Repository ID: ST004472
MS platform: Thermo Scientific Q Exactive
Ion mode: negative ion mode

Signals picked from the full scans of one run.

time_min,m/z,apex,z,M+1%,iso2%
10.34,150.948,5.6e4,-,-,-
10.37,219.020,2.2e5,-,-,-
10.37,147.946,2.0e5,-,-,-
10.37,204.055,1.7e5,-,-,-
10.37,118.969,1.0e5,-,-,-
10.37,436.240,8.6e4,-,-,-
10.37,114.019,8.5e4,-,-,-
10.37,221.800,7.7e4,-,-,-
10.37,273.102,6.7e4,-,-,-
10.37,227.985,6.7e4,-,-,-
10.37,352.213,5.7e4,-,-,-
10.39,130.071,3.8e5,-,-,-
10.39,146.045,3.2e5,-,-,-
10.39,130.102,3.1e5,1,17,-
10.39,117.019,3.0e5,-,-,-
10.39,251.115,1.4e5,-,-,-
10.39,130.182,1.1e5,-,-,-
10.39,130.062,1.1e5,-,-,-
10.39,148.906,9.8e4,-,-,-
10.39,214.083,6.6e4,-,-,-
10.39,192.105,6.0e4,-,-,-
10.39,222.936,5.3e4,-,-,-
10.39,149.969,5.1e4,-,-,-
10.39,337.152,4.7e4,-,-,-
10.41,116.972,2.8e5,-,-,-
10.41,130.106,2.4e5,-,-,-
10.41,130.111,1.3e5,-,-,-
10.41,88.004,1.2e5,-,-,-
10.41,222.021,8.2e4,-,-,-
10.41,117.056,8.0e4,-,-,-
10.41,131.071,7.9e4,-,-,-
10.41,441.152,7.7e4,-,-,-
10.41,226.801,7.0e4,-,-,-
10.41,225.169,6.6e4,-,-,-
10.41,168.914,5.6e4,-,-,-
10.41,217.836,4.8e4,-,-,-
10.41,198.150,4.7e4,-,-,-
10.41,110.036,4.2e4,-,-,-
10.41,101.006,4.2e4,-,-,-
10.44,77.015,2.6e5,-,-,-
10.44,185.118,7.6e4,-,-,-
10.44,130.117,7.5e4,-,-,-
10.44,144.066,7.3e4,-,-,-
10.44,130.106,7.2e4,-,-,-
10.44,189.041,6.1e4,-,-,-
10.44,309.171,4.1e4,-,-,-
10.46,130.109,2.4e5,-,-,-
10.46,151.040,1.0e5,-,-,-
10.46,166.051,8.0e4,-,-,-
10.46,100.004,7.3e4,-,-,-
10.46,124.984,7.1e4,-,-,-
10.46,102.019,6.8e4,-,-,-
10.46,165.022,4.6e4,-,-,-
10.46,145.040,4.5e4,-,-,-
10.48,99.009,7.5e4,-,-,-
10.48,354.102,6.2e4,-,-,-
10.48,131.994,4.8e4,-,-,-
10.48,108.937,4.5e4,-,-,-
10.51,282.156,7.0e4,-,-,-
10.51,156.965,6.5e4,-,-,-
10.53,128.072,3.2e5,-,-,-
10.53,101.061,3.1e5,-,-,-
10.53,152.035,4.8e4,-,-,-
10.55,199.055,3.2e5,-,-,-
10.55,112.985,1.4e5,-,-,-
10.55,173.957,4.2e4,-,-,-
10.58,151.061,2.1e5,-,-,-
10.58,286.078,1.6e5,-,-,-
10.58,156.078,1.0e5,-,-,-
10.58,301.120,9.5e4,-,-,-
10.58,221.104,7.8e4,-,-,-
10.58,122.024,6.4e4,-,-,-
10.58,164.035,5.4e4,-,-,-
10.58,158.126,4.8e4,-,-,-
10.60,148.102,2.4e5,-,-,-
10.60,175.984,2.2e5,-,-,-
10.60,244.031,1.3e5,-,-,-
10.60,140.964,8.6e4,-,-,-
10.60,159.023,6.3e4,-,-,-
10.65,206.002,1.9e5,-,-,-
10.65,149.043,1.8e5,-,-,-
10.65,100.040,1.4e5,-,-,-
10.65,306.033,1.4e5,-,-,-
10.65,290.055,1.3e5,-,-,-
10.65,134.047,1.1e5,-,-,-
10.65,319.076,9.6e4,-,-,-
10.65,222.012,8.7e4,-,-,-
10.65,158.939,7.6e4,-,-,-
10.65,324.006,4.6e4,-,-,-
10.67,129.056,4.2e5,-,-,-
10.67,264.022,6.5e4,-,-,-
10.67,232.026,6.1e4,-,-,-
10.67,122.025,4.9e4,-,-,-
10.69,101.981,5.8e4,-,-,-
10.72,90.971,9.0e4,-,-,-
10.72,162.960,4.6e4,-,-,-
10.74,181.009,1.4e5,-,-,-
10.77,123.989,1.1e5,-,-,-
10.79,204.970,6.9e4,-,-,-
10.81,233.021,1.7e5,-,-,-
10.84,130.039,3.0e5,-,-,-
10.84,130.134,2.8e5,-,-,-
10.84,77.015,1.1e5,-,-,-
10.84,188.036,1.0e5,-,-,-
10.84,207.999,5.4e4,-,-,-
10.91,270.039,5.6e4,-,-,-
10.94,332.145,4.0e5,1,9,-
10.94,176.093,6.1e4,-,-,-
11.06,141.070,1.1e5,-,-,-
11.11,223.020,1.0e5,-,-,-
11.13,346.025,4.2e4,-,-,-
11.15,130.040,1.5e5,-,-,-
11.18,143.991,1.4e5,-,-,-
11.23,240.964,4.1e4,-,-,-
11.25,256.995,1.1e5,-,-,-
11.25,246.981,4.9e4,-,-,-
11.38,105.989,4.1e5,-,-,-
11.40,211.882,5.0e4,-,-,-
11.42,278.043,7.3e4,-,-,-
11.42,218.999,4.7e4,-,-,-
11.45,163.040,3.9e5,-,-,-
11.45,119.050,2.7e5,1,10,-
11.45,322.078,1.7e5,-,-,-
11.45,405.104,1.7e5,1,16,-
11.45,361.140,1.2e5,1,25,-
11.45,344.072,1.1e5,1,15,-
11.45,276.054,8.3e4,-,-,-
11.45,216.043,7.9e4,-,-,-
11.45,441.081,7.0e4,-,-,-
11.45,236.024,6.3e4,-,-,-
11.45,399.096,5.8e4,-,-,-
11.45,586.178,5.5e4,-,-,-
11.45,193.911,5.4e4,-,-,-
11.45,216.902,4.8e4,-,-,-
11.45,580.161,4.6e4,-,-,-
11.47,238.025,4.3e5,1,9,29
11.47,459.108,6.8e4,-,-,-
11.47,356.028,6.6e4,-,-,-
11.47,443.131,6.1e4,-,-,-
11.47,148.970,5.2e4,-,-,-
11.47,202.987,4.4e4,-,-,-
11.49,338.056,2.7e5,1,14,-
11.49,141.070,1.3e5,-,-,-
11.49,217.104,6.7e4,-,-,-
11.52,284.051,1.2e5,-,-,-
11.52,420.059,8.1e4,-,-,-
11.54,234.976,2.5e5,-,-,-
11.54,278.034,1.1e5,-,-,-
11.54,236.971,9.9e4,-,-,-
11.54,127.001,8.0e4,-,-,-
11.54,236.992,7.7e4,-,-,-
11.54,235.973,4.6e4,-,-,-
11.54,404.081,4.3e4,-,-,-
11.57,299.006,1.5e5,-,-,-
11.57,360.038,6.0e4,-,-,-
11.59,156.991,4.6e5,-,-,-
11.59,202.026,4.3e5,1,16,-
11.59,220.996,1.4e5,-,-,-
11.59,283.028,1.1e5,-,-,-
11.59,359.015,6.6e4,-,-,-
11.59,314.946,6.4e4,-,-,-
11.59,374.992,5.7e4,-,-,-
11.61,213.013,6.6e4,-,-,-
11.64,132.982,1.8e5,-,-,-
11.64,77.015,1.4e5,-,-,-
11.64,115.004,6.6e4,-,-,-
11.64,215.129,6.3e4,-,-,-
11.64,181.014,6.1e4,-,-,-
11.64,320.047,5.2e4,-,-,-
11.66,254.170,4.4e5,-,-,-
11.66,281.039,3.3e5,-,-,-
11.66,146.046,3.3e5,-,-,-
11.66,93.034,2.4e5,-,-,-
11.66,116.035,2.4e5,-,-,-
11.66,495.229,1.5e5,-,-,-
11.66,360.152,1.5e5,-,-,-
11.66,134.061,1.3e5,-,-,-
11.66,237.091,1.3e5,-,-,-
11.66,501.216,1.2e5,-,-,-
11.66,223.024,1.2e5,-,-,-
11.66,181.064,1.0e5,-,-,-
11.66,383.137,1.0e5,-,-,-
11.66,380.163,9.8e4,-,-,-
11.66,156.121,9.7e4,-,-,-
11.66,370.026,8.3e4,-,-,-
11.66,597.327,7.2e4,-,-,-
11.66,354.032,6.3e4,-,-,-
11.66,399.117,6.0e4,-,-,-
11.66,112.104,5.8e4,-,-,-
11.66,199.097,5.8e4,-,-,-
11.66,228.087,5.5e4,-,-,-
11.66,426.073,5.1e4,-,-,-
11.66,229.009,5.0e4,-,-,-
11.66,211.108,4.5e4,-,-,-
11.66,130.051,4.4e4,-,-,-
11.69,126.019,3.0e5,-,-,-
11.69,432.083,2.8e5,1,13,9
11.69,199.055,2.7e5,1,22,-
11.69,334.137,2.4e5,-,-,-
11.69,232.038,2.4e5,-,-,-
11.69,221.951,1.5e5,-,-,-
11.69,108.022,1.5e5,-,-,-
11.69,423.175,1.4e5,-,-,-
11.69,263.016,1.4e5,-,-,-
11.69,182.057,1.2e5,-,-,-
11.69,94.030,1.0e5,-,-,-
11.69,132.030,9.4e4,-,-,-
11.69,336.134,9.3e4,-,-,-
11.69,182.009,9.1e4,-,-,-
11.69,234.035,7.8e4,-,-,-
11.69,221.066,7.6e4,-,-,-
11.69,201.113,7.4e4,-,-,-
11.69,112.937,7.1e4,-,-,-
11.69,122.024,6.8e4,-,-,-
11.69,82.030,6.3e4,-,-,-
11.69,109.029,6.3e4,-,-,-
11.69,403.025,5.8e4,-,-,-
11.69,136.007,5.2e4,-,-,-
11.69,129.019,4.4e4,-,-,-
11.69,141.030,4.3e4,-,-,-
11.71,420.105,3.7e5,1,22,-
11.71,179.989,3.0e5,-,-,-
11.71,327.063,2.2e5,-,-,-
11.71,271.004,1.8e5,-,-,-
11.71,180.145,1.5e5,-,-,-
11.71,111.020,1.4e5,-,-,-
11.71,81.046,1.3e5,-,-,-
11.71,313.119,1.1e5,-,-,-
11.71,482.123,1.1e5,-,-,-
11.71,108.029,1.1e5,-,-,-
11.71,79.957,1.1e5,-,-,-
11.71,96.960,6.2e4,-,-,-
11.71,116.089,5.9e4,-,-,-
11.71,195.973,5.9e4,-,-,-
11.71,463.106,4.5e4,-,-,-
11.71,196.025,4.5e4,-,-,-
11.71,227.005,4.4e4,-,-,-
11.73,202.048,2.7e5,-,-,-
11.73,281.107,2.5e5,1,15,-
11.73,393.086,2.1e5,1,18,34
11.73,181.966,1.2e5,-,-,-
11.73,125.035,1.0e5,-,-,-
11.73,398.123,8.7e4,-,-,-
11.73,297.145,7.2e4,-,-,-
11.73,214.833,6.0e4,-,-,-
11.73,284.267,5.3e4,-,-,-
11.73,132.045,5.0e4,-,-,-
11.76,258.083,1.7e5,-,-,-
11.76,214.048,1.1e5,-,-,-
11.76,294.029,7.6e4,-,-,-
11.76,100.933,7.5e4,-,-,-
11.76,251.097,6.2e4,-,-,-
11.76,164.035,6.1e4,-,-,-
11.76,171.041,5.7e4,-,-,-
11.76,136.893,5.5e4,-,-,-
11.76,327.181,5.1e4,-,-,-
11.76,123.858,4.6e4,-,-,-
11.76,113.061,4.5e4,-,-,-
11.78,255.132,4.6e5,1,13,-
11.78,379.112,3.2e5,-,-,-
11.78,233.150,2.5e5,-,-,-
11.78,155.082,2.1e5,-,-,-
11.78,292.033,1.7e5,-,-,-
11.78,349.091,1.5e5,-,-,-
11.78,315.113,1.4e5,-,-,-
11.78,319.127,1.4e5,-,-,-
11.78,236.105,1.3e5,-,-,-
11.78,236.096,1.2e5,-,-,-
11.78,232.050,1.1e5,-,-,-
11.78,132.900,9.8e4,-,-,-
11.78,95.980,8.5e4,-,-,-
11.78,415.068,7.6e4,-,-,-
11.78,236.063,7.6e4,-,-,-
11.78,212.834,7.1e4,-,-,-
11.78,425.123,7.0e4,-,-,-
11.78,218.103,7.0e4,-,-,-
11.78,351.087,6.0e4,-,-,-
11.78,118.051,6.0e4,-,-,-
11.78,534.151,5.8e4,-,-,-
11.78,331.118,5.4e4,-,-,-
11.78,137.027,5.4e4,-,-,-
11.78,107.050,5.1e4,-,-,-
11.78,217.029,5.0e4,-,-,-
11.78,320.028,4.4e4,-,-,-
11.78,401.130,4.4e4,-,-,-
11.78,442.086,4.2e4,-,-,-
11.80,127.897,4.1e5,-,-,-
11.80,117.115,2.5e5,-,-,-
11.80,254.106,2.0e5,-,-,-
11.80,192.061,1.3e5,-,-,-
11.80,352.093,9.8e4,-,-,-
11.80,215.997,9.1e4,-,-,-
11.80,149.944,8.2e4,-,-,-
11.80,168.066,8.2e4,-,-,-
11.80,180.030,7.6e4,-,-,-
11.80,220.971,7.4e4,-,-,-
11.80,190.039,6.2e4,-,-,-
11.80,315.141,6.1e4,-,-,-
11.80,103.957,5.3e4,-,-,-
11.80,379.091,5.2e4,-,-,-
11.80,341.109,4.9e4,-,-,-
11.80,352.213,4.8e4,-,-,-
11.80,210.015,4.8e4,-,-,-
11.80,205.004,4.5e4,-,-,-
11.83,173.056,3.3e5,-,-,-
11.83,222.015,1.9e5,-,-,-
11.83,274.061,1.9e5,-,-,-
11.83,166.983,1.8e5,-,-,-
11.83,215.033,1.4e5,-,-,-
11.83,238.067,1.2e5,-,-,-
11.83,356.171,1.1e5,-,-,-
11.83,221.154,1.0e5,-,-,-
11.83,120.016,1.0e5,-,-,-
11.83,103.003,9.8e4,-,-,-
11.83,247.990,9.5e4,-,-,-
11.83,200.054,9.3e4,-,-,-
11.83,157.098,9.3e4,-,-,-
11.83,139.043,9.2e4,-,-,-
11.83,215.837,8.9e4,-,-,-
11.83,127.051,8.5e4,-,-,-
11.83,137.892,7.1e4,-,-,-
11.83,225.051,7.0e4,-,-,-
11.83,155.046,6.0e4,-,-,-
11.83,96.977,5.4e4,-,-,-
11.83,263.082,5.3e4,-,-,-
11.83,309.171,4.9e4,-,-,-
11.83,156.005,4.7e4,-,-,-
11.83,241.217,4.6e4,-,-,-
11.83,458.070,4.5e4,-,-,-
11.83,110.025,4.3e4,-,-,-
11.85,119.947,2.7e5,-,-,-
11.85,171.066,2.3e5,-,-,-
11.85,135.894,2.2e5,-,-,-
11.85,156.064,2.0e5,-,-,-
11.85,76.970,2.0e5,-,-,-
11.85,174.030,1.8e5,-,-,-
11.85,99.926,1.2e5,-,-,-
11.85,114.056,1.1e5,-,-,-
11.85,127.076,9.6e4,-,-,-
11.85,166.014,8.6e4,-,-,-
11.85,235.181,8.0e4,-,-,-
11.85,116.088,7.6e4,-,-,-
11.85,170.082,6.8e4,-,-,-
11.85,157.050,6.2e4,-,-,-
11.85,260.007,5.6e4,-,-,-
11.85,302.155,5.5e4,-,-,-
11.85,329.152,5.4e4,-,-,-
11.85,116.094,5.3e4,-,-,-
11.85,295.125,4.7e4,-,-,-
11.87,225.015,2.6e5,1,12,-
11.87,92.928,1.6e5,-,-,-
11.87,116.090,1.2e5,-,-,-
11.87,173.004,8.8e4,-,-,-
11.87,252.978,7.1e4,-,-,-
11.87,176.027,7.0e4,-,-,-
11.87,280.078,6.3e4,-,-,-
11.87,80.917,5.5e4,-,-,-
11.87,127.001,4.3e4,-,-,-
11.87,105.046,4.3e4,-,-,-
11.90,210.999,2.2e5,-,-,-
11.90,94.925,1.1e5,-,-,-
11.90,119.976,5.2e4,-,-,-
11.90,217.836,4.7e4,-,-,-
11.90,304.039,4.1e4,-,-,-
11.92,172.958,3.9e5,-,-,-
11.92,154.947,2.2e5,-,-,-
11.92,121.944,9.2e4,-,-,-
11.92,201.049,8.0e4,-,-,-
11.92,262.028,4.4e4,-,-,-
11.92,176.983,4.2e4,-,-,-
11.94,208.934,4.5e5,-,-,-
11.94,210.931,2.0e5,-,-,-
11.94,195.906,7.3e4,-,-,-
11.94,224.056,7.2e4,-,-,-
11.94,286.912,6.5e4,-,-,-
11.94,232.979,6.2e4,-,-,-
11.94,209.934,5.6e4,-,-,-
11.97,250.981,1.5e5,-,-,-
11.97,183.004,8.3e4,-,-,-
11.97,139.999,7.1e4,-,-,-
11.97,96.009,6.7e4,-,-,-
11.97,188.905,5.7e4,-,-,-
11.97,272.883,4.4e4,-,-,-
11.99,165.019,3.4e5,1,11,-
12.01,278.000,2.6e5,-,-,-
12.01,236.953,1.5e5,-,-,-
12.01,313.931,8.0e4,-,-,-
12.01,232.924,4.6e4,-,-,-
12.04,99.006,2.6e5,-,-,-
12.04,187.097,2.2e5,-,-,-
12.04,181.009,1.3e5,-,-,-
12.04,204.970,7.8e4,-,-,-
12.04,101.981,4.6e4,-,-,-
12.04,202.029,4.2e4,-,-,-
12.04,176.983,4.2e4,-,-,-
12.04,256.995,4.1e4,-,-,-
12.09,347.140,1.1e5,-,-,-
12.09,143.991,8.4e4,-,-,-
12.09,320.047,5.1e4,-,-,-
12.11,348.139,3.7e5,1,9,-
